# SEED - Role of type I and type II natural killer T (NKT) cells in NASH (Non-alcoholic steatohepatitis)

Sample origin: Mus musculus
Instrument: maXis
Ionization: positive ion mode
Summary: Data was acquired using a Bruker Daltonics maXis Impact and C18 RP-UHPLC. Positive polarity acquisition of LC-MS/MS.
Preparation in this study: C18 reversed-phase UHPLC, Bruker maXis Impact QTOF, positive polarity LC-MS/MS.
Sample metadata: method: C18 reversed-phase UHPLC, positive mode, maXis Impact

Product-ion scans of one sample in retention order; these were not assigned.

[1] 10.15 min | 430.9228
mz = [90.978, 158.969, 159.972, 184.896, 226.958, 428.317, 429.291]
rel = [523, 999, 52, 54, 386, 170, 409]

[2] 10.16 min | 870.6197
mz = [81.031, 87.046, 99.080, 115.080, 117.094, 145.090, 157.125, 175.138, 186.130, 200.125, 200.958, 203.132, 226.957, 229.149, 233.179, 244.172, 258.172, 261.174, 319.218, 362.933, 399.244, 417.249, 430.928, 475.301, 533.335, 563.389, 591.374, 679.473, 707.474, 765.521, 850.094, 867.957, 870.614]
rel = [61, 999, 56, 76, 195, 120, 120, 126, 46, 196, 47, 391, 124, 111, 100, 51, 48, 107, 93, 87, 46, 54, 49, 57, 51, 70, 60, 55, 57, 46, 49, 56, 183]

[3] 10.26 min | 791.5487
mz = [90.976, 99.084, 157.128, 158.970, 206.146, 215.167, 216.931, 226.957, 352.903, 371.253, 420.894, 789.566, 791.549]
rel = [25, 22, 105, 38, 23, 41, 35, 122, 26, 39, 22, 32, 999]

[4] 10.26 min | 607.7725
mz = [80.951, 81.035, 87.045, 186.129, 200.957, 216.928, 310.317, 313.202, 438.301, 447.304, 467.315, 505.340, 506.344, 563.386, 604.421, 605.398]
rel = [541, 320, 427, 317, 999, 599, 625, 400, 362, 351, 362, 583, 309, 305, 949, 698]

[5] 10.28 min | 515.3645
mz = [90.977, 107.970, 158.967, 226.958, 243.944, 515.364]
rel = [55, 61, 90, 73, 44, 999]

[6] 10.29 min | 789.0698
mz = [81.033, 87.045, 99.085, 101.099, 157.127, 158.969, 206.144, 215.170, 216.929, 218.924, 226.955, 429.288, 585.414, 756.514, 763.521, 763.854, 764.533, 769.035, 785.529, 786.031, 786.527, 787.032, 787.523]
rel = [107, 137, 144, 107, 738, 150, 172, 212, 160, 113, 368, 112, 95, 166, 244, 199, 160, 128, 897, 999, 338, 249, 121]

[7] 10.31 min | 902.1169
mz = [87.047, 97.064, 117.094, 145.089, 157.127, 158.969, 175.136, 200.125, 203.133, 216.926, 226.958, 229.149, 233.183, 244.168, 283.266, 284.270, 309.284, 341.200, 362.926, 417.252, 448.307, 505.344, 563.397, 621.429, 679.475, 737.526, 766.534, 795.568, 823.552, 898.665, 899.141, 899.640, 899.982, 900.138, 900.307, 902.119]
rel = [185, 15, 27, 27, 28, 17, 53, 51, 86, 21, 65, 32, 25, 15, 33, 17, 72, 27, 15, 22, 16, 26, 22, 26, 18, 34, 16, 30, 16, 15, 42, 74, 25, 53, 46, 999]

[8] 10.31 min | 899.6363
mz = [87.046, 99.082, 117.094, 145.090, 157.105, 157.125, 158.972, 175.136, 186.128, 200.126, 203.133, 215.152, 216.929, 226.955, 229.150, 233.182, 261.175, 283.271, 309.287, 310.290, 319.220, 341.200, 362.933, 417.251, 447.299, 563.388, 621.433, 679.464, 737.505, 795.568, 823.560, 897.302, 897.645, 899.646]
rel = [999, 85, 204, 105, 80, 143, 85, 189, 80, 253, 336, 79, 133, 222, 171, 206, 218, 124, 368, 110, 170, 83, 81, 69, 124, 145, 95, 75, 98, 98, 71, 171, 100, 265]

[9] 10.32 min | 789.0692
mz = [87.047, 90.981, 115.077, 157.126, 216.927, 226.956, 233.184, 352.899, 756.511, 757.017, 763.524, 763.862, 764.190, 764.523, 785.533, 786.030, 786.330, 786.528, 787.038, 787.541, 789.074]
rel = [150, 118, 98, 337, 250, 600, 92, 108, 144, 127, 137, 256, 218, 148, 720, 999, 89, 648, 198, 97, 102]

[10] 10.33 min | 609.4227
mz = [87.046, 90.976, 117.094, 158.969, 184.896, 200.954, 313.207, 351.233, 380.251, 409.279, 447.301, 448.304, 467.325, 467.822, 496.843, 505.349, 525.359, 563.390, 606.431, 609.424]
rel = [60, 24, 30, 22, 24, 52, 32, 27, 20, 36, 44, 20, 22, 20, 21, 36, 23, 71, 20, 999]

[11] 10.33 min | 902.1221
mz = [87.046, 99.082, 117.094, 157.128, 158.970, 175.137, 200.127, 203.134, 226.956, 255.164, 261.175, 283.271, 309.286, 310.289, 319.216, 359.218, 389.254, 417.254, 429.288, 475.295, 563.385, 621.427, 737.516, 795.560, 899.146, 899.644, 899.975, 900.135, 900.304, 902.119]
rel = [221, 23, 50, 22, 15, 27, 50, 61, 37, 20, 42, 34, 67, 38, 33, 15, 20, 24, 16, 24, 25, 17, 17, 18, 38, 76, 34, 26, 22, 999]

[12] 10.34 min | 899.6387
mz = [81.033, 87.046, 99.083, 117.094, 145.089, 157.126, 175.137, 200.125, 203.133, 204.137, 216.929, 226.957, 233.177, 261.175, 283.272, 291.226, 309.286, 319.220, 362.931, 389.252, 417.251, 505.342, 563.387, 621.424, 679.457, 737.517, 765.503, 881.590, 896.962, 897.303, 897.655, 899.640]
rel = [74, 999, 76, 187, 166, 118, 233, 263, 500, 71, 69, 371, 112, 144, 96, 65, 333, 78, 125, 79, 66, 106, 76, 92, 69, 114, 70, 69, 64, 125, 102, 237]

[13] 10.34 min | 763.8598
mz = [87.046, 90.979, 117.092, 158.969, 175.139, 200.124, 203.132, 216.926, 218.923, 226.957, 227.960, 229.150, 233.178, 261.176, 319.218, 352.905, 420.897, 475.295, 727.507, 748.531, 763.857]
rel = [255, 59, 61, 49, 49, 70, 70, 81, 83, 400, 41, 48, 50, 48, 57, 84, 111, 52, 66, 45, 999]

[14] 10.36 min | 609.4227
mz = [87.045, 117.092, 200.959, 226.960, 282.287, 282.316, 351.229, 380.758, 389.261, 409.277, 429.286, 447.298, 467.316, 505.342, 563.393, 588.393, 588.895, 606.397, 609.425]
rel = [58, 37, 61, 29, 46, 25, 19, 19, 73, 47, 21, 43, 31, 19, 30, 28, 24, 25, 999]

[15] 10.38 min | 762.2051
mz = [87.046, 158.968, 175.137, 200.127, 203.131, 216.928, 226.956, 243.950, 261.174, 341.201, 352.901, 417.253, 420.892, 457.284, 533.335, 727.483, 748.193, 748.851]
rel = [531, 182, 102, 112, 194, 266, 999, 83, 95, 83, 270, 86, 108, 90, 86, 150, 88, 83]

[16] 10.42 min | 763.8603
mz = [87.046, 158.970, 200.128, 203.133, 216.927, 218.924, 226.956, 229.148, 261.171, 287.190, 316.709, 319.212, 352.905, 417.251, 475.300, 539.361, 626.421, 707.490, 727.481, 744.178, 748.188, 748.848, 763.859]
rel = [135, 70, 61, 125, 84, 43, 284, 56, 48, 32, 31, 35, 46, 73, 57, 44, 36, 31, 48, 32, 36, 36, 999]

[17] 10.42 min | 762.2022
mz = [87.044, 117.095, 145.089, 157.129, 158.967, 175.139, 200.126, 203.133, 215.169, 216.929, 218.922, 226.957, 294.944, 352.905, 417.252, 533.333, 649.423, 684.459, 727.485, 748.524, 749.204, 758.504]
rel = [481, 153, 182, 133, 243, 195, 210, 290, 111, 450, 123, 999, 155, 235, 132, 129, 120, 116, 152, 120, 136, 114]

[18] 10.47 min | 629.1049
mz = [90.977, 115.069, 117.093, 157.129, 158.968, 175.134, 218.924, 226.955, 313.206, 371.248, 389.257, 409.276, 429.287, 438.300, 447.302, 505.346, 525.356, 563.385, 621.434, 625.912, 626.424, 629.108]
rel = [28, 24, 61, 32, 111, 25, 49, 89, 42, 25, 35, 54, 24, 27, 45, 45, 24, 39, 37, 24, 49, 999]

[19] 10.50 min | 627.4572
mz = [90.978, 99.084, 117.094, 157.122, 158.969, 175.138, 186.129, 216.927, 218.927, 226.958, 273.190, 291.221, 313.205, 342.728, 371.253, 380.251, 389.261, 429.298, 447.298, 467.827, 496.340, 505.340, 563.384, 621.429, 622.426, 625.318, 625.428, 625.913]
rel = [170, 114, 189, 129, 750, 201, 166, 406, 132, 999, 116, 121, 111, 106, 108, 223, 212, 199, 358, 125, 135, 219, 257, 230, 104, 136, 121, 181]

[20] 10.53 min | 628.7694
mz = [90.977, 117.094, 157.106, 158.967, 175.133, 186.128, 218.923, 226.957, 313.210, 331.220, 371.245, 380.252, 389.255, 409.273, 409.774, 438.796, 447.301, 448.307, 467.314, 505.341, 563.384, 603.413, 621.430, 625.402, 628.772]
rel = [26, 33, 18, 35, 23, 18, 28, 74, 28, 20, 20, 28, 18, 42, 29, 37, 34, 21, 43, 48, 49, 22, 28, 24, 999]

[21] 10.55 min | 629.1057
mz = [87.046, 90.981, 117.094, 158.970, 175.134, 186.128, 218.927, 226.958, 233.180, 331.218, 342.229, 351.737, 371.246, 380.250, 380.754, 389.256, 409.275, 429.289, 438.298, 438.798, 447.304, 448.306, 467.313, 496.333, 496.841, 505.342, 506.336, 525.862, 563.386, 621.426, 629.105]
rel = [40, 18, 32, 39, 25, 19, 28, 70, 17, 32, 21, 19, 18, 36, 21, 42, 23, 23, 21, 21, 63, 20, 24, 38, 16, 30, 16, 28, 45, 50, 999]

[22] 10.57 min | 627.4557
mz = [90.978, 117.092, 158.968, 175.137, 186.126, 200.958, 216.927, 226.956, 313.207, 331.214, 351.228, 352.905, 371.250, 380.262, 380.753, 389.261, 390.267, 409.286, 438.291, 447.303, 448.299, 467.319, 496.345, 505.334, 525.355, 563.384, 621.423, 622.428, 624.041, 625.906]
rel = [341, 367, 606, 184, 221, 185, 597, 999, 175, 123, 150, 134, 109, 123, 185, 318, 184, 221, 204, 417, 158, 201, 112, 272, 166, 409, 389, 146, 203, 122]

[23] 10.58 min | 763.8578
mz = [87.046, 90.976, 157.126, 158.967, 175.136, 200.124, 203.131, 216.928, 226.955, 227.961, 229.147, 233.179, 261.174, 309.289, 352.908, 362.934, 420.891, 422.892, 727.987, 728.491, 744.169, 748.178, 763.854]
rel = [260, 69, 44, 44, 48, 60, 91, 147, 284, 38, 44, 47, 38, 72, 43, 43, 63, 42, 37, 41, 36, 57, 999]

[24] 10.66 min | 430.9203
mz = [90.978, 158.968, 226.956, 428.316, 429.289]
rel = [881, 999, 502, 135, 270]

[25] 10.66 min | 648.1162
mz = [87.044, 90.979, 117.096, 158.968, 216.924, 226.957, 242.932, 308.899, 313.199, 351.235, 409.773, 629.094, 646.434, 648.111]
rel = [45, 54, 53, 47, 52, 96, 54, 52, 53, 53, 46, 76, 165, 999]

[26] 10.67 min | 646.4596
mz = [87.044, 117.096, 158.967, 216.927, 545.375, 563.381, 632.099]
rel = [566, 366, 999, 580, 428, 385, 395]

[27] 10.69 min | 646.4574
mz = [87.043, 90.979, 115.076, 117.094, 158.962, 175.141, 216.926, 226.954, 331.213, 371.245, 409.277, 447.313, 563.385, 632.108]
rel = [529, 627, 699, 712, 588, 503, 940, 823, 672, 999, 627, 764, 549, 503]

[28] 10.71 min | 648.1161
mz = [87.046, 90.981, 158.967, 175.137, 200.130, 203.134, 226.955, 242.933, 252.878, 313.207, 331.212, 380.259, 389.267, 409.779, 438.299, 447.301, 496.343, 505.341, 563.391, 632.432, 646.438, 648.114]
rel = [50, 21, 59, 40, 21, 22, 95, 24, 24, 26, 38, 25, 20, 26, 28, 39, 35, 22, 28, 29, 112, 999]

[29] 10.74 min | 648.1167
mz = [87.045, 117.094, 158.967, 175.038, 175.133, 216.926, 226.955, 233.177, 313.207, 331.215, 380.253, 389.260, 409.272, 409.778, 438.293, 438.790, 447.301, 505.336, 563.385, 564.385, 621.425, 622.431, 632.101, 632.431, 645.493, 646.441, 648.115]
rel = [82, 48, 39, 21, 37, 24, 58, 21, 30, 20, 47, 54, 32, 33, 36, 23, 66, 22, 41, 21, 51, 23, 35, 27, 26, 80, 999]

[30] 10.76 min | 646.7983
mz = [81.032, 87.046, 90.979, 115.076, 117.091, 157.126, 158.968, 164.923, 175.134, 186.126, 226.956, 389.256, 409.774, 438.293, 447.296, 448.308, 467.310, 496.333, 496.840, 505.342, 563.388, 621.426, 622.430, 632.418]
rel = [464, 435, 371, 323, 403, 379, 679, 355, 660, 374, 615, 506, 352, 482, 999, 366, 480, 352, 374, 925, 607, 716, 347, 326]

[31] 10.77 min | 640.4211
mz = [80.950, 87.047, 90.979, 157.109, 157.127, 158.967, 175.133, 200.955, 203.134, 216.930, 226.956, 447.305, 467.314, 563.374, 617.409, 617.909, 640.417]
rel = [65, 97, 57, 65, 65, 109, 56, 57, 55, 90, 104, 56, 60, 55, 86, 120, 999]

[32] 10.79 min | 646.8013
mz = [81.033, 87.045, 117.093, 157.108, 157.123, 158.967, 175.137, 186.127, 226.956, 313.202, 342.230, 371.251, 380.251, 389.263, 409.275, 409.775, 438.292, 447.297, 467.317, 467.823, 496.336, 505.342, 526.363, 563.384, 621.434, 632.430]
rel = [315, 407, 740, 308, 389, 282, 636, 511, 847, 572, 287, 503, 834, 661, 826, 430, 770, 999, 366, 595, 435, 826, 292, 768, 887, 432]

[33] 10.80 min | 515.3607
mz = [90.980, 158.965, 175.039, 175.957, 184.892, 226.956, 311.015, 469.322, 513.348, 515.361]
rel = [49, 133, 94, 62, 45, 165, 44, 43, 80, 999]

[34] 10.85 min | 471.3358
mz = [135.006, 471.338]
rel = [91, 999]

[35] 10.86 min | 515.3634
mz = [90.978, 107.969, 158.968, 175.037, 176.068, 226.956, 513.352, 513.415, 515.364]
rel = [68, 56, 189, 140, 53, 99, 44, 59, 999]

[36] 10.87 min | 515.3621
mz = [90.979, 107.969, 128.959, 158.965, 172.985, 174.942, 175.037, 176.067, 184.890, 226.956, 242.928, 243.944, 411.274, 513.348, 515.362]
rel = [77, 84, 69, 177, 49, 51, 162, 53, 50, 182, 51, 71, 45, 59, 999]

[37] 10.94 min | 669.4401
mz = [87.045, 90.978, 157.127, 158.967, 226.955, 646.427, 646.940, 648.117, 648.451, 648.790, 651.773, 652.105, 666.643, 666.713, 666.782, 666.894, 667.117, 667.227, 667.328, 667.456, 667.615, 667.794, 669.441]
rel = [69, 48, 21, 90, 266, 20, 29, 93, 134, 37, 34, 25, 22, 59, 833, 28, 999, 23, 23, 943, 23, 576, 323]

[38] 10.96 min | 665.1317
mz = [87.046, 90.978, 99.083, 117.094, 136.062, 158.966, 203.130, 226.954, 371.252, 380.252, 389.255, 447.299, 496.833, 533.334, 563.382, 651.447, 651.781, 662.796, 663.456]
rel = [328, 200, 168, 197, 77, 514, 150, 999, 91, 88, 204, 166, 77, 92, 107, 182, 108, 83, 191]

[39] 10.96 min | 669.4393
mz = [87.044, 90.979, 158.967, 226.956, 409.280, 648.446, 651.445, 651.784, 652.107, 666.647, 666.781, 667.117, 667.196, 667.370, 667.457, 667.796, 669.440]
rel = [30, 57, 84, 208, 22, 34, 41, 44, 26, 22, 771, 999, 28, 36, 974, 694, 207]

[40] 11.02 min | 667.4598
mz = [87.047, 90.977, 117.093, 158.966, 186.126, 203.135, 226.955, 233.176, 311.300, 313.202, 351.228, 380.251, 389.260, 409.774, 417.248, 438.292, 438.794, 447.302, 467.317, 467.817, 496.333, 505.344, 563.377, 621.426, 667.462]
rel = [75, 21, 41, 90, 21, 24, 217, 25, 29, 25, 30, 29, 48, 40, 27, 50, 32, 47, 28, 31, 35, 42, 30, 41, 999]
